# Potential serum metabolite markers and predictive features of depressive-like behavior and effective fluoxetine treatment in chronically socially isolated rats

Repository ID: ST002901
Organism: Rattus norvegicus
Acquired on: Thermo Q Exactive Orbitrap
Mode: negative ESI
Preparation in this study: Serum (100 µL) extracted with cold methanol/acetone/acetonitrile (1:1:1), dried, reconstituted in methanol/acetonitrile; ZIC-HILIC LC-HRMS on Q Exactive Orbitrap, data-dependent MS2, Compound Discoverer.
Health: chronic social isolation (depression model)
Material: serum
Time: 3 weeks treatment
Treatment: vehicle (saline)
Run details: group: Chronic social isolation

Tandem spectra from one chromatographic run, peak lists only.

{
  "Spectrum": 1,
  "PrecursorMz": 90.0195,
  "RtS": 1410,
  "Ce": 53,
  "ions": {"88.4910": 100,"63.6472": 99,"69.0061": 99,"79.2458": 99,"60.0739": 90,"53.5090": 88,"72.6495": 88,"65.8375": 87,"55.3023": 87,"58.5454": 82}
}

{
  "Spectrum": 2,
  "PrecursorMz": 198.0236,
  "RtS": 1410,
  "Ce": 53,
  "ions": {"73.7754": 100,"91.1190": 97,"158.5458": 85,"110.5158": 83,"58.1627": 75}
}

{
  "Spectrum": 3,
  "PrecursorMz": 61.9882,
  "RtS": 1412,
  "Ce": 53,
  "ions": {"61.9882": 100}
}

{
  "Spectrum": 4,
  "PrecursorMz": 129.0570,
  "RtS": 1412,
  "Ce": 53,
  "ions": {"84.9438": 100,"92.1174": 36,"97.8810": 34,"65.9614": 31,"58.9086": 27}
}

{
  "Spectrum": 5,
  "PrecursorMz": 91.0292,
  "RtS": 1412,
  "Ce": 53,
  "ions": {"91.0294": 100,"71.0264": 34,"56.0166": 33,"87.0835": 32}
}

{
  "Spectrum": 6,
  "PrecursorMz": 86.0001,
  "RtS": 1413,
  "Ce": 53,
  "ions": {"86.0000": 100,"72.9934": 53,"51.6590": 49,"56.4794": 47,"59.9504": 45,"50.6863": 43}
}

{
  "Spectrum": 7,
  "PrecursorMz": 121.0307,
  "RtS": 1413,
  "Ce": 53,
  "ions": {"121.0310": 100,"95.6337": 16,"71.5091": 12}
}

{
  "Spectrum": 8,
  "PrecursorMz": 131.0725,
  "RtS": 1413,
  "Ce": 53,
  "ions": {"85.0664": 100,"131.0730": 91,"93.3980": 47,"129.2939": 39,"64.5641": 36,"112.0130": 33,"53.3408": 32,"66.2917": 31}
}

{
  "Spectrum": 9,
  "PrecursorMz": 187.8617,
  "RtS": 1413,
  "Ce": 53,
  "ions": {"61.9882": 100,"141.8698": 73,"144.8579": 68,"124.7641": 67,"87.2480": 62,"104.3389": 58,"64.3689": 56}
}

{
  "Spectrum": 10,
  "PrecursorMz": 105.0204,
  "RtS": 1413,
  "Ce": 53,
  "ions": {"68.5160": 100,"58.0810": 77,"58.5033": 72,"50.8296": 70,"50.5242": 69,"51.2580": 65}
}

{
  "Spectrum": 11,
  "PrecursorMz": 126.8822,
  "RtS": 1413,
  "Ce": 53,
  "ions": {"82.9465": 100,"106.9964": 18,"83.0177": 17,"66.9892": 16}
}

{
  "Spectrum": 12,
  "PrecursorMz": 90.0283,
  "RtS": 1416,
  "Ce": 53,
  "ions": {"90.0285": 100,"52.3263": 5,"85.7036": 5,"77.0330": 5,"67.4759": 5,"84.9038": 5,"52.1614": 4}
}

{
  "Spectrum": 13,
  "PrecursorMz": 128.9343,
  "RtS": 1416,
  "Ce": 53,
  "ions": {"84.9437": 100,"119.5458": 62,"102.1049": 50,"72.6214": 46,"52.3936": 41,"52.6721": 39}
}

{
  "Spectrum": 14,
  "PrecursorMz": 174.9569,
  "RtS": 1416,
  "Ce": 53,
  "ions": {"118.9676": 100,"146.9620": 79,"90.9721": 53,"62.0320": 13}
}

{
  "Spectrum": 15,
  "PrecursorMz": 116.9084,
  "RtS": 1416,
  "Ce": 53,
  "ions": {"99.9270": 100,"96.0913": 36,"95.0650": 32}
}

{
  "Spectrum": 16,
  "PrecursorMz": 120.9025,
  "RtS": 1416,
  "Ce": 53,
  "ions": {"104.2773": 100,"78.8656": 78,"59.7253": 73}
}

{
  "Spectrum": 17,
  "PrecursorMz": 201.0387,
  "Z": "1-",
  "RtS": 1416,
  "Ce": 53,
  "ions": {"89.0250": 100,"117.4701": 23,"85.8453": 22,"185.0109": 22,"134.3046": 22,"55.0262": 19}
}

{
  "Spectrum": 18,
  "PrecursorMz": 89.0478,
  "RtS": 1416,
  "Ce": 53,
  "ions": {"71.0140": 100,"87.0094": 73}
}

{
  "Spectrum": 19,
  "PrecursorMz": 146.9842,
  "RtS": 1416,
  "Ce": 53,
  "ions": {"61.9883": 100,"89.0253": 7,"81.9948": 4,"54.0122": 3}
}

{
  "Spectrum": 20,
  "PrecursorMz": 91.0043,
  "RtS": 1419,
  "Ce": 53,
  "ions": {"74.6700": 100,"71.3641": 95,"65.6621": 94,"59.4693": 91,"83.7711": 86,"52.0025": 85,"59.4580": 78,"57.0411": 75}
}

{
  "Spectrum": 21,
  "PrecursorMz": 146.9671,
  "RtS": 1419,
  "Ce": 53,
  "ions": {"61.9882": 100,"89.0251": 5,"87.9259": 4,"110.1504": 4}
}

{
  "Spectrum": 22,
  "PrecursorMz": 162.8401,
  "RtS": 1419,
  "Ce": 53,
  "ions": {"162.8407": 100,"109.4354": 17,"71.8203": 15,"126.4315": 14,"138.5521": 14,"73.6157": 13,"54.5484": 13,"60.9138": 11}
}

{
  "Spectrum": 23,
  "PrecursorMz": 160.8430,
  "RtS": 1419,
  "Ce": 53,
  "ions": {"160.8434": 100,"86.2197": 21,"73.8965": 19,"104.8219": 18,"66.0247": 15,"63.8226": 15}
}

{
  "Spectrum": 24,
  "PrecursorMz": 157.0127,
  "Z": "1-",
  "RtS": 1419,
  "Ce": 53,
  "ions": {"89.0250": 100,"77.5064": 19,"119.0086": 17,"77.8390": 17,"94.5300": 17,"50.1176": 16,"151.0455": 16,"67.7148": 16,"142.1972": 15,"59.3168": 13}
}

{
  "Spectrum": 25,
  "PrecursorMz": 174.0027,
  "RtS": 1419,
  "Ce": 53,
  "ions": {"61.9883": 100,"89.0252": 9,"79.5093": 6,"108.3170": 6,"137.7464": 6,"88.1617": 6,"59.5145": 5,"64.4282": 5,"92.4320": 5}
}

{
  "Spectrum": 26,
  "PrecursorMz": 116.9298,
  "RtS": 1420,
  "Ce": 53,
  "ions": {"99.9267": 100,"116.9298": 71,"55.9768": 21}
}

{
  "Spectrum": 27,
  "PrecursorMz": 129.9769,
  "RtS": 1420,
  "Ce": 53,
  "ions": {"61.9881": 100,"97.2514": 76,"126.6349": 76,"90.4905": 73,"75.4647": 64}
}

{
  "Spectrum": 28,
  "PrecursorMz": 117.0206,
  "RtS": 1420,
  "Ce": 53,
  "ions": {"99.9269": 100,"71.0505": 43,"73.0296": 39,"59.0137": 30}
}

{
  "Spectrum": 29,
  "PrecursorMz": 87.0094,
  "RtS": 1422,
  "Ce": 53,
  "ions": {"87.0094": 100,"68.4398": 33,"73.5761": 31,"66.6049": 31,"54.3471": 29,"75.6704": 29,"76.1135": 29,"68.3154": 27,"55.8064": 24}
}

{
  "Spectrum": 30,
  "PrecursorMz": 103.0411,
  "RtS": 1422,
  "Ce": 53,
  "ions": {"59.0136": 100,"103.0412": 56,"57.0344": 36,"73.0297": 27,"98.0856": 18}
}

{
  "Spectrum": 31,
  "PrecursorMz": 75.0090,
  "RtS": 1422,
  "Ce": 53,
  "ions": {"75.0089": 100,"73.3161": 8,"72.9623": 8,"69.3385": 7,"55.6676": 7,"53.3899": 6,"52.6899": 6}
}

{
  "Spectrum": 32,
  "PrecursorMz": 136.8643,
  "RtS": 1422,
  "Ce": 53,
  "ions": {"136.8641": 100,"93.0353": 98,"112.6407": 19,"67.1122": 16}
}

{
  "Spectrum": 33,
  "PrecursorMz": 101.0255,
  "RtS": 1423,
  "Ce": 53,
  "ions": {"67.0092": 100,"67.9516": 94}
}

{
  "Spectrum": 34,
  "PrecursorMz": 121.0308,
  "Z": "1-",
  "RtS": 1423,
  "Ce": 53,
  "ions": {"61.9883": 100,"94.0307": 49,"52.2312": 35,"100.2366": 33,"61.0142": 33,"63.1826": 33,"50.6233": 31}
}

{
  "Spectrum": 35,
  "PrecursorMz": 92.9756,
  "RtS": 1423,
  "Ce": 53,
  "ions": {"87.4486": 100,"55.5924": 99,"62.9388": 95,"53.3453": 77}
}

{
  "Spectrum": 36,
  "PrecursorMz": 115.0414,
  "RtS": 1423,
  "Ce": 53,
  "ions": {"68.7884": 100,"56.8819": 93,"57.3917": 90,"70.5800": 85,"51.0006": 74}
}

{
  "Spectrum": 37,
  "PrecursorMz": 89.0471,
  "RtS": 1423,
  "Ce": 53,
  "ions": {"71.0138": 100,"87.0093": 71}
}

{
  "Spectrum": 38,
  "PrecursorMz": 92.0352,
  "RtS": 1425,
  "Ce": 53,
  "ions": {"92.0350": 100,"68.7209": 4,"72.2412": 4,"84.6351": 4,"84.7381": 4,"63.7692": 4}
}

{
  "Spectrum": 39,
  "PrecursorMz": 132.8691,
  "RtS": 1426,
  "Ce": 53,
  "ions": {"132.8692": 100,"92.9489": 8,"99.8513": 8,"107.0324": 8,"56.9912": 7}
}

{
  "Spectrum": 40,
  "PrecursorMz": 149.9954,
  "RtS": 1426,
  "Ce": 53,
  "ions": {"149.9966": 100,"101.5721": 100,"76.8547": 93,"59.1205": 90,"106.6367": 84,"71.2763": 79,"55.1437": 73}
}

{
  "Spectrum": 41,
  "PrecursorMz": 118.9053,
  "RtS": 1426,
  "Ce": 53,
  "ions": {"89.4594": 100,"56.8712": 97,"54.7439": 89,"62.8523": 82}
}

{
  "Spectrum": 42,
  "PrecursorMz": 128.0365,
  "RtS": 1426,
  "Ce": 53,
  "ions": {"128.0365": 100,"99.0476": 72,"64.9397": 50,"115.3441": 48,"109.2431": 48,"102.8003": 44,"55.5055": 42,"72.8348": 40,"63.4466": 38,"50.1643": 35}
}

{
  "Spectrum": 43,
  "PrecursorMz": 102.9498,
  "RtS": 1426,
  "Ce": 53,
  "ions": {"59.0137": 100,"57.0343": 39,"95.8951": 36}
}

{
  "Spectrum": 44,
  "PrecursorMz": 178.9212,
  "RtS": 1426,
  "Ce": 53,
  "ions": {"63.8893": 100,"107.1793": 93,"57.9755": 88,"71.9726": 86,"67.1064": 82,"57.1198": 79,"53.1022": 76,"67.6021": 75}
}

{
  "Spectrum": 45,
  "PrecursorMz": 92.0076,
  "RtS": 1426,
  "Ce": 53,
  "ions": {"84.6041": 100,"63.9243": 95,"52.7313": 88,"50.6228": 85}
}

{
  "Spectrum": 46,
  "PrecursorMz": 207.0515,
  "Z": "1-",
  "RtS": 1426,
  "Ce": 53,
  "ions": {"114.8844": 100,"91.9740": 92,"139.1022": 90,"190.0577": 87,"204.0278": 87,"92.9841": 80,"67.0034": 78}
}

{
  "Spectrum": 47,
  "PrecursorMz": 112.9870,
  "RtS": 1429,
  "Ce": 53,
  "ions": {"68.9958": 100,"73.2286": 5,"103.6392": 5,"75.2715": 4,"109.0129": 4,"58.7571": 4}
}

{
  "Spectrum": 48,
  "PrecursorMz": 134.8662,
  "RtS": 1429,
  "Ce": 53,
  "ions": {"134.8669": 100,"77.6117": 8,"89.0251": 8,"87.7057": 7}
}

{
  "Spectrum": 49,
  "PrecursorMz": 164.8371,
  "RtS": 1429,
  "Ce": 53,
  "ions": {"164.8371": 100,"73.3696": 61,"79.3006": 58,"125.0116": 52,"82.4020": 49}
}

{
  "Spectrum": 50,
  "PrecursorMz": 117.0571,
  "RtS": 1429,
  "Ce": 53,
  "ions": {"99.9269": 100,"73.0297": 43,"104.1281": 38,"63.0648": 38}
}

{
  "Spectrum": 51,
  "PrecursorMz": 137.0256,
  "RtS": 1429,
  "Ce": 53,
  "ions": {"93.0354": 100,"71.9620": 25,"122.1555": 23}
}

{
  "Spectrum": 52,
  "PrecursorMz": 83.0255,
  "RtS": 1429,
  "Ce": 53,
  "ions": {"83.0253": 100,"73.5319": 44,"75.5504": 44}
}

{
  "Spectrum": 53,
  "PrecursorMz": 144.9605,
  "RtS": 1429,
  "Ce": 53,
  "ions": {"132.7857": 100,"94.4511": 96,"88.2943": 93,"96.7563": 92,"65.6918": 82,"100.7219": 80,"78.7059": 80,"53.6641": 73}
}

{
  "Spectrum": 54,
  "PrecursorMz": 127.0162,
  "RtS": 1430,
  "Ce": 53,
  "ions": {"82.9465": 100,"114.7935": 14,"104.3582": 13,"90.8045": 12,"55.4739": 11}
}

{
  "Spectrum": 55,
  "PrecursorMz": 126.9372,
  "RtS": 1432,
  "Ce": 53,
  "ions": {"82.9467": 100,"100.3980": 22,"54.1736": 22,"53.4680": 18,"68.4099": 17,"54.1764": 16}
}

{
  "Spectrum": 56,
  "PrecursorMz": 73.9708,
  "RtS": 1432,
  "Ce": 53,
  "ions": {"63.5210": 100,"66.5751": 92,"70.4368": 82,"61.4256": 81}
}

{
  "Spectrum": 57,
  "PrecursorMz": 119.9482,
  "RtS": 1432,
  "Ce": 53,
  "ions": {"61.9881": 100,"94.0606": 17,"90.9130": 16,"69.1044": 15,"77.2913": 12,"54.7644": 12,"60.6594": 12}
}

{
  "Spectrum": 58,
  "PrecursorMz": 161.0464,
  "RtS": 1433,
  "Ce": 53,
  "ions": {"112.9396": 100,"156.8654": 96,"147.1019": 95}
}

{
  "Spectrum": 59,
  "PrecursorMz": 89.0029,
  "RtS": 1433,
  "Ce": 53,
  "ions": {"71.0139": 100,"87.0094": 67,"72.9934": 19}
}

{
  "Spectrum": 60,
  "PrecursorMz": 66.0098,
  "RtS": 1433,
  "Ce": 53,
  "ions": {"66.0098": 100,"53.0410": 11,"59.0138": 11}
}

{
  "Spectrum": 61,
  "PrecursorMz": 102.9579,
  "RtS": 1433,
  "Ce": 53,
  "ions": {"59.0137": 100,"73.0297": 36,"82.0681": 28}
}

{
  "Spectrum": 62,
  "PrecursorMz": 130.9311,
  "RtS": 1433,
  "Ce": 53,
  "ions": {"85.0667": 100,"97.1719": 55,"66.6902": 53}
}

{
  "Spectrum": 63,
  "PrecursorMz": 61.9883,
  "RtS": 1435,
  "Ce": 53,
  "ions": {"61.9883": 100}
}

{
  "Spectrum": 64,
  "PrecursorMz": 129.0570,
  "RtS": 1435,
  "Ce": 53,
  "ions": {"84.9437": 100,"126.2861": 43,"94.2296": 39,"122.4356": 38,"93.3915": 34,"90.7265": 33,"78.0212": 33,"58.6337": 32}
}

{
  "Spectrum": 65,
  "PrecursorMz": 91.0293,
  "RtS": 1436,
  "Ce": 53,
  "ions": {"91.0295": 100,"83.7547": 34,"56.5466": 30,"83.6080": 28,"63.8562": 26,"63.0835": 25,"57.2444": 24}
}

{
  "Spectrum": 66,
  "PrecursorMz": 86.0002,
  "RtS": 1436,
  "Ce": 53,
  "ions": {"86.0001": 100,"58.8743": 35}
}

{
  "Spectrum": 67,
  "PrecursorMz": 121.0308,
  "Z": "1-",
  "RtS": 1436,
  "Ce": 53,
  "ions": {"121.0310": 100,"67.4976": 15,"51.7554": 12}
}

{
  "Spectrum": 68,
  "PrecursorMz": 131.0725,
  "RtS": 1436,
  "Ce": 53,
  "ions": {"85.0664": 100,"131.0728": 64,"102.9063": 48,"61.0447": 35}
}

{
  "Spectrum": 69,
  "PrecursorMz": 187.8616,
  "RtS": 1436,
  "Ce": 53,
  "ions": {"61.9881": 100,"94.6190": 99,"63.9646": 92,"103.3398": 90,"143.3277": 82,"64.3129": 81,"58.6333": 73,"50.5242": 72,"57.6499": 70}
}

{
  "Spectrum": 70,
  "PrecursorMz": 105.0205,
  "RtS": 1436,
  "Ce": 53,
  "ions": {"63.9015": 100,"86.7624": 98,"57.5915": 94,"51.1637": 85,"54.9825": 84}
}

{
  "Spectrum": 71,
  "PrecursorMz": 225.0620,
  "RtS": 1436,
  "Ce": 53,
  "ions": {"124.1527": 100,"164.7890": 94,"128.6805": 87,"118.3232": 87,"152.0562": 85,"153.7360": 85,"68.0074": 85,"148.5192": 85,"79.4066": 84,"107.6261": 73,"72.6649": 68}
}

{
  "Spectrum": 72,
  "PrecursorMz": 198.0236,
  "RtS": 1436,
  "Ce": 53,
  "ions": {"198.0238": 100,"91.9729": 78,"169.0919": 75,"140.0506": 68,"63.9623": 64,"51.9840": 61}
}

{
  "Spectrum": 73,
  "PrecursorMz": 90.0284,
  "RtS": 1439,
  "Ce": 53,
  "ions": {"90.0285": 100,"59.9172": 6,"55.7223": 6,"54.5242": 6,"52.2498": 5,"69.9797": 5}
}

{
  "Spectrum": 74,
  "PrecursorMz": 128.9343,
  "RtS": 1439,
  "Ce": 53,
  "ions": {"84.9437": 100,"102.3784": 58,"59.6758": 49,"72.9340": 46,"66.5498": 46}
}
